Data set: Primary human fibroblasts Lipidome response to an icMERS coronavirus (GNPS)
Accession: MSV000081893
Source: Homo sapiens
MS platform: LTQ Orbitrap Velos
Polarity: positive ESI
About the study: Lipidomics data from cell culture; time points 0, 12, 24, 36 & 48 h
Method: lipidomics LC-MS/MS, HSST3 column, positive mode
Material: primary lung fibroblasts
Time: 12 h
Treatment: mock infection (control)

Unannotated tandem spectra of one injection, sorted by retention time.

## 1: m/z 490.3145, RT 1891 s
strong (>30%): 377.1876 378.1908 434.2536
medium (5-30%): 252.1679 322.1286 433.2497 490.3171
weak (<5%): 234.1565 253.1693 321.1257

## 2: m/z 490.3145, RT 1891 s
strong (>30%): 434.3202 473.4196
medium (5-30%): 378.2661 433.3800 472.5429
weak (<5%): 377.3508 434.9908

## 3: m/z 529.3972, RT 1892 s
strong (>30%): 417.2184 473.2812
medium (5-30%): 106.9076 211.0505 267.1144 272.1129 353.4149
weak (<5%): 132.8643

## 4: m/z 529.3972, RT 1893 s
strong (>30%): 473.3604
medium (5-30%): 417.3688 511.3791
weak (<5%): 385.3775 403.3455 469.4958 472.7268 497.5457 512.4416

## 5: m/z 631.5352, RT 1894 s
strong (>30%): 519.5041
medium (5-30%): 476.4803
weak (<5%): 364.3717 390.3771 502.5587 520.3885 613.4738

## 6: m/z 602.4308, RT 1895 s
strong (>30%): 515.5056 584.4263 585.5706
medium (5-30%): 318.3046 459.5032 542.4058 544.4210 546.4617 566.7732 593.7702

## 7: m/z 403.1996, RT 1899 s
strong (>30%): 347.1387
medium (5-30%): 329.2558 384.4327 385.2948
weak (<5%): 291.1139 347.7912 366.3411 386.3538

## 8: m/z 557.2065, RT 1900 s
strong (>30%): 540.2289
medium (5-30%): 183.1311 339.9602 538.8013 539.5881
weak (<5%): 371.2593 497.5221 499.4191 548.9371

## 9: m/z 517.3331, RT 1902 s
strong (>30%): 404.2073 405.2099 461.2729 517.3360
medium (5-30%): 227.2007 403.2033 460.2700
weak (<5%): 348.1443 349.1468

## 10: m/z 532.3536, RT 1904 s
strong (>30%): 472.3648 476.4114 514.3852 515.3354
medium (5-30%): 469.1417 473.2364 474.3312 475.8061 497.4481 516.2868

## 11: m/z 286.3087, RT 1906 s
strong (>30%): 268.3257 269.1954
medium (5-30%): 177.1334 223.0196 226.2405 227.1051
weak (<5%): 212.1597 228.1517 241.2409 251.2030

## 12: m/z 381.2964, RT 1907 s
strong (>30%): 363.3168
medium (5-30%): 123.1349 137.0519 321.2405 323.2080 325.2048 335.3683 337.1983 345.3528 364.3481

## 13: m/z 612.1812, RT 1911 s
strong (>30%): 355.0703 356.0706 357.0679
medium (5-30%): 149.0449 221.0843 239.0950 285.0097 299.0617 301.0591 417.0349

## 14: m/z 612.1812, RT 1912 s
strong (>30%): 355.0667 356.0880 357.0683
medium (5-30%): 373.0884 579.2096 594.4883 595.3527
weak (<5%): 221.0654 281.1319 283.0407

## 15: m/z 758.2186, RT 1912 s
strong (>30%): 184.0733 299.0617 359.0285
medium (5-30%): 149.0449 221.0841 225.0428 281.0511 341.0179 355.0698 415.0365

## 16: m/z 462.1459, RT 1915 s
strong (>30%): 99.0441 109.1018 123.1168 125.0594 299.3112 312.2966 359.0281 405.2155 443.3970 444.3818

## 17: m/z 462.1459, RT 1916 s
strong (>30%): 445.0482
medium (5-30%): 312.3183 319.1843 443.4410
weak (<5%): 311.3367 402.3831 404.3940 405.2774 406.2534 427.1263

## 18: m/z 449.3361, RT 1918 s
strong (>30%): 431.3769
medium (5-30%): 375.3305 389.3486 391.4015 393.2537 403.3430 413.4195 432.5016 433.3243
weak (<5%): 405.4542

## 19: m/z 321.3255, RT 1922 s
strong (>30%): 303.2950
medium (5-30%): 95.1067 121.0843 125.1264 191.1945 209.2128 219.2394 261.2978 277.3349 285.3372

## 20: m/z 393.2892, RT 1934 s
strong (>30%): 149.0475 150.0278 151.0410 280.2014 281.2250 335.3559 375.3691
medium (5-30%): 113.1317 263.1960 279.2126

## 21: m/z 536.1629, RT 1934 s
strong (>30%): 149.0449 281.0512 299.0618 415.0367
medium (5-30%): 167.0555 221.0843 223.0635 341.0178 344.9763 359.0286

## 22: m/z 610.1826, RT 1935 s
strong (>30%): 355.0699
medium (5-30%): 149.0449 221.0842 239.0947 281.0511 285.0096 299.0618 400.9850 415.0365 418.9950

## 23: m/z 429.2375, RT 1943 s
strong (>30%): 318.9615 341.0620
medium (5-30%): 208.9622 369.2368 410.4523 411.3774 412.3833
weak (<5%): 319.9038 359.1893 371.3533

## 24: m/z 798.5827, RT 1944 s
strong (>30%): 613.8099 711.3859 739.5040 780.7585 798.5732
medium (5-30%): 184.1114 591.7054 696.1539 713.7881 781.5944

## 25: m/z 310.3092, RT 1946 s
strong (>30%): 275.2532 293.2430
medium (5-30%): 156.1932 198.2133 212.2360 226.2418 240.2371 254.2260 268.3185 292.2513

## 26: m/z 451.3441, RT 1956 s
strong (>30%): 433.3651
medium (5-30%): 169.1415 377.2591 391.2891 392.3344 393.3044 395.3748 405.3209 415.3736 434.4224

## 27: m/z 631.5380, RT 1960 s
strong (>30%): 519.4752
medium (5-30%): 476.4354 518.4835
weak (<5%): 364.3021 477.5609 502.5428 520.4808 613.5974

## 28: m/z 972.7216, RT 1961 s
strong (>30%): 227.1537
medium (5-30%): 228.0921 271.2198 359.2713 955.8405
weak (<5%): 255.2310 315.3025 403.3394 729.6917 956.8395

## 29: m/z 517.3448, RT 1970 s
strong (>30%): 461.3272
medium (5-30%): 443.3369 499.3820
weak (<5%): 387.2491 405.2719 474.4462

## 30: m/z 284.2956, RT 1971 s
strong (>30%): 266.2258 267.1627
medium (5-30%): 169.0927 183.1247 223.0268 224.1689 239.2509 248.3079 249.2831 256.2958

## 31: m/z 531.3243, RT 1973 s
strong (>30%): 292.2021 419.1982 512.4207
medium (5-30%): 209.1282 293.2055 363.1677 447.3558 456.3581 475.2601 513.4241

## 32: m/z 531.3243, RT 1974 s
strong (>30%): 475.2970
medium (5-30%): 419.2602 513.4911
weak (<5%): 292.2521 476.1303 512.5262 514.4905

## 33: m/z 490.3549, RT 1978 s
strong (>30%): 252.1664 273.1138 324.3259 371.1588
medium (5-30%): 97.0649 109.1020 210.1584 328.8181 378.1889 441.5427

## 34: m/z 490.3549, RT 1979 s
strong (>30%): 473.3884
medium (5-30%): 273.0898 329.2353 434.3135 455.3368
weak (<5%): 401.8669 405.2361 406.3474 430.2446 471.8336

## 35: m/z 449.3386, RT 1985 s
strong (>30%): 431.3791
medium (5-30%): 375.2505 377.6930 389.3711 391.2801 393.2775 403.3625 413.3850 432.2453 433.1521

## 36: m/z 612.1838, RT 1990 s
strong (>30%): 355.0699 356.0705 357.0675
medium (5-30%): 149.0448 221.0841 239.0947 285.0095 287.0067 299.0617 301.0591

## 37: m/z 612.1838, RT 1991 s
strong (>30%): 355.1359 356.0892 357.0955
medium (5-30%): 373.1728 579.1728 594.5110 595.5012
weak (<5%): 221.1729 281.1363 283.1221

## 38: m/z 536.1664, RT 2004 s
strong (>30%): 149.0450 281.0514 299.0620 415.0368
medium (5-30%): 167.0556 221.0844 223.0636 341.0182 344.9765 359.0287

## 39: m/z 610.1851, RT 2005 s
strong (>30%): 355.0706
medium (5-30%): 149.0451 221.0846 239.0952 281.0517 285.0101 299.0623 400.9854 415.0372 418.9961

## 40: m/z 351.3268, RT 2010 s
strong (>30%): 95.0858 109.1014 113.0599 123.1170 137.1326 141.0912 151.1482 183.1380 333.3156 351.3229

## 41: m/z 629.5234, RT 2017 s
strong (>30%): 517.4411
medium (5-30%): 431.3851 475.5371 476.4453 487.4398 518.4169 543.5090
weak (<5%): 461.4195 599.5751 611.5299

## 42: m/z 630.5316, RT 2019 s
strong (>30%): 518.5339 519.4977
medium (5-30%): 475.5441 476.5201 477.4993
weak (<5%): 363.3238 364.3485 520.5045 559.5900 616.6002

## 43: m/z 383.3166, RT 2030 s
strong (>30%): 267.2497 365.3276
medium (5-30%): 95.1001 109.0993 111.0999 123.1458 249.3080 285.3049 323.2322 366.4069

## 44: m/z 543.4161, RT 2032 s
strong (>30%): 341.3228 487.4200 525.4813 526.4210
medium (5-30%): 340.3272 342.3418 431.2941 483.3201 485.2388 508.4298

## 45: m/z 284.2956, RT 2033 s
strong (>30%): 284.2948
weak (<5%): 224.2011

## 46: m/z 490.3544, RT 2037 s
strong (>30%): 473.3770
medium (5-30%): 151.1724 329.3591 455.3700 472.4361
weak (<5%): 378.4431 431.4687 432.3752 434.2580 454.4787

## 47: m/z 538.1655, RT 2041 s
strong (>30%): 104.1071 149.0450 281.0513 283.0485 299.0620 300.0627 301.0591 346.9741 417.0348
medium (5-30%): 167.0554

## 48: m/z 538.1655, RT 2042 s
strong (>30%): 505.1577 521.1027
medium (5-30%): 281.0459 283.0328
weak (<5%): 282.1191 504.3180 519.5238 521.7076

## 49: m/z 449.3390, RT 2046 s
strong (>30%): 431.3824
medium (5-30%): 349.2365 389.3611 391.3839 413.4631 432.2605 433.1249
weak (<5%): 165.1181 307.2379 393.0943

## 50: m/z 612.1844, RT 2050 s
strong (>30%): 149.0450 221.0844 285.0100 286.0099 287.0070 299.0619 301.0586 355.0702 356.0706 357.0678

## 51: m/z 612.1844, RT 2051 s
strong (>30%): 355.0952 356.0908 357.1034
medium (5-30%): 281.0886 579.2200 594.5208 595.4204
weak (<5%): 283.1218 373.1104 593.6553

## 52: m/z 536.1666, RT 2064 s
strong (>30%): 149.0451 281.0515 299.0621 415.0370
medium (5-30%): 167.0555 221.0844 223.0637 341.0182 344.9768 359.0289

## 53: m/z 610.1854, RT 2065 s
strong (>30%): 355.0701
medium (5-30%): 149.0450 221.0843 239.0949 281.0513 285.0098 299.0619 400.9848 415.0365 418.9958

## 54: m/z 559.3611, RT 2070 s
strong (>30%): 503.3298 541.5040
medium (5-30%): 446.4223 483.3867 499.4348 501.6596 502.3758 524.4738 540.6862 542.4855

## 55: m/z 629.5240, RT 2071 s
strong (>30%): 517.3979 629.5225
medium (5-30%): 431.3371 475.3995 543.4619
weak (<5%): 363.2742 461.3352 487.3996 557.4783 614.4999

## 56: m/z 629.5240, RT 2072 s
strong (>30%): 517.4686
medium (5-30%): 431.4118 461.4004 475.4914 487.4731 543.5248
weak (<5%): 364.3337 518.2089 599.6155

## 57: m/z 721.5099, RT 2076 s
strong (>30%): 184.0735
medium (5-30%): 156.0729 166.8479 185.0770 362.1725 461.9075 467.0913 477.8809 500.8231 571.3870

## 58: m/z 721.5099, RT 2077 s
strong (>30%): 571.5568 703.5771
medium (5-30%): 606.7957 623.6141 645.5453 647.4476 661.6624 662.7888 663.6631 704.6340

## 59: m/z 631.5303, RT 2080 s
strong (>30%): 518.4799 519.4491
medium (5-30%): 432.3807 433.3785 476.4138 477.4514 489.4493 517.4498 544.5309 545.5410

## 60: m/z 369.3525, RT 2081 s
strong (>30%): 135.1114 161.1853 203.2317 243.2449 257.2825 259.2727 273.3241 310.3659 351.3633 369.3554
